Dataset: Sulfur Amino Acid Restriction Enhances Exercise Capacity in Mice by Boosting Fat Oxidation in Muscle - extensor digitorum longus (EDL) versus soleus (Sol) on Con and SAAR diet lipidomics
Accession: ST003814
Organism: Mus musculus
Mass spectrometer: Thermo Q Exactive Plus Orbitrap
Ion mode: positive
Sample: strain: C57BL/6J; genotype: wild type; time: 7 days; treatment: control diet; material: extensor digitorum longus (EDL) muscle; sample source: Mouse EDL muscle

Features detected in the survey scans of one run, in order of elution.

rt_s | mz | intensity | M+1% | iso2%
694 | 470.420 | 9.1e5 | 24 | -
694 | 393.296 | 6.7e5 | 26 | -
694 | 950.635 | 4.1e5 | 59 | 26
694 | 416.373 | 3.3e5 | - | -
694 | 259.190 | 3.2e5 | - | -
694 | 776.580 | 2.6e5 | 66 | -
694 | 444.404 | 2.6e5 | - | -
695 | 748.548 | 6.5e5 | 45 | -
697 | 378.230 | 2.6e5 | - | -
698 | 780.517 | 5.9e5 | 50 | -
698 | 374.326 | 3.3e5 | - | -
700 | 312.326 | 1.5e6 | 23 | -
700 | 320.175 | 4.1e5 | - | -
700 | 360.168 | 3.7e5 | - | -
700 | 399.177 | 2.5e5 | - | -
701 | 808.548 | 8.8e5 | 47 | 15
701 | 582.545 | 4.0e5 | 43 | -
702 | 814.559 | 1.0e6 | 61 | -
702 | 464.431 | 4.9e5 | - | -
702 | 519.514 | 3.9e5 | 45 | -
702 | 658.293 | 2.6e5 | - | -
704 | 818.590 | 8.8e5 | 46 | -
704 | 575.305 | 6.7e5 | 36 | 27
704 | 616.614 | 6.0e5 | 44 | -
705 | 648.394 | 3.0e5 | - | -
705 | 662.410 | 2.7e5 | 42 | -
705 | 880.510 | 2.5e5 | - | -
707 | 381.315 | 3.4e5 | - | -
708 | 542.478 | 4.7e5 | 35 | -
708 | 386.341 | 2.6e5 | 29 | -
710 | 385.346 | 3.6e5 | - | -
710 | 453.430 | 3.0e5 | - | -
711 | 838.559 | 2.1e6 | 53 | -
711 | 874.567 | 4.8e5 | 66 | 20
712 | 383.399 | 6.7e5 | 24 | -
712 | 477.384 | 5.6e5 | - | -
712 | 494.566 | 4.7e5 | 34 | -
712 | 379.320 | 4.5e5 | - | -
712 | 552.535 | 4.3e5 | 39 | -
712 | 463.368 | 3.8e5 | - | -
712 | 489.384 | 3.0e5 | - | -
712 | 875.213 | 2.8e5 | 50 | -
712 | 790.559 | 2.4e5 | 58 | -
714 | 374.341 | 8.1e5 | 22 | -
714 | 437.446 | 7.8e5 | 34 | -
714 | 303.304 | 3.5e5 | - | -
714 | 672.402 | 2.3e5 | - | -
715 | 628.614 | 3.2e5 | 45 | -
715 | 560.423 | 3.0e5 | - | -
715 | 419.388 | 2.7e5 | - | -
717 | 473.318 | 4.4e5 | 34 | -
717 | 549.488 | 2.3e5 | - | -
717 | 420.404 | 2.3e5 | - | -
718 | 614.598 | 1.2e6 | 38 | -
718 | 802.737 | 8.5e5 | - | -
718 | 562.402 | 2.4e5 | - | -
719 | 479.244 | 1.0e6 | 19 | -
719 | 252.021 | 6.0e5 | - | -
719 | 367.357 | 5.8e5 | 33 | -
719 | 489.313 | 5.7e5 | 47 | -
719 | 469.119 | 3.9e5 | - | -
719 | 750.600 | 3.3e5 | 48 | -
719 | 254.018 | 3.0e5 | - | -
719 | 471.116 | 2.5e5 | - | -
719 | 845.674 | 2.3e5 | - | -
721 | 697.658 | 2.1e6 | 51 | -
721 | 444.368 | 9.3e5 | - | -
721 | 531.281 | 7.6e5 | 32 | -
721 | 355.299 | 5.8e5 | 28 | -
721 | 381.372 | 5.3e5 | 30 | -
721 | 512.301 | 3.7e5 | - | -
721 | 332.157 | 3.6e5 | - | -
721 | 484.378 | 3.5e5 | - | -
721 | 750.507 | 3.2e5 | 53 | -
721 | 698.286 | 3.2e5 | - | -
721 | 491.101 | 3.1e5 | - | -
721 | 405.372 | 3.1e5 | - | -
721 | 630.385 | 3.0e5 | - | -
721 | 548.308 | 3.0e5 | - | -
721 | 418.222 | 2.9e5 | - | -
721 | 658.293 | 2.9e5 | - | -
721 | 404.316 | 2.7e5 | - | -
721 | 564.535 | 2.4e5 | - | -
721 | 677.358 | 2.3e5 | - | -
722 | 553.263 | 1.9e6 | 33 | -
722 | 866.591 | 1.7e6 | 56 | 15
722 | 418.258 | 1.4e6 | 24 | -
722 | 950.636 | 1.2e6 | 58 | 19
722 | 888.573 | 1.2e6 | 54 | 16
722 | 449.324 | 1.2e6 | 23 | -
722 | 393.297 | 1.1e6 | 26 | 20
722 | 357.315 | 9.4e5 | 28 | -
722 | 359.330 | 8.9e5 | - | -
722 | 882.528 | 7.7e5 | 50 | -
722 | 513.271 | 6.7e5 | 23 | -
722 | 376.297 | 6.6e5 | - | -
722 | 717.614 | 6.6e5 | - | -
722 | 517.459 | 5.7e5 | 32 | -
722 | 774.564 | 5.2e5 | 52 | -
722 | 860.541 | 4.6e5 | 60 | -
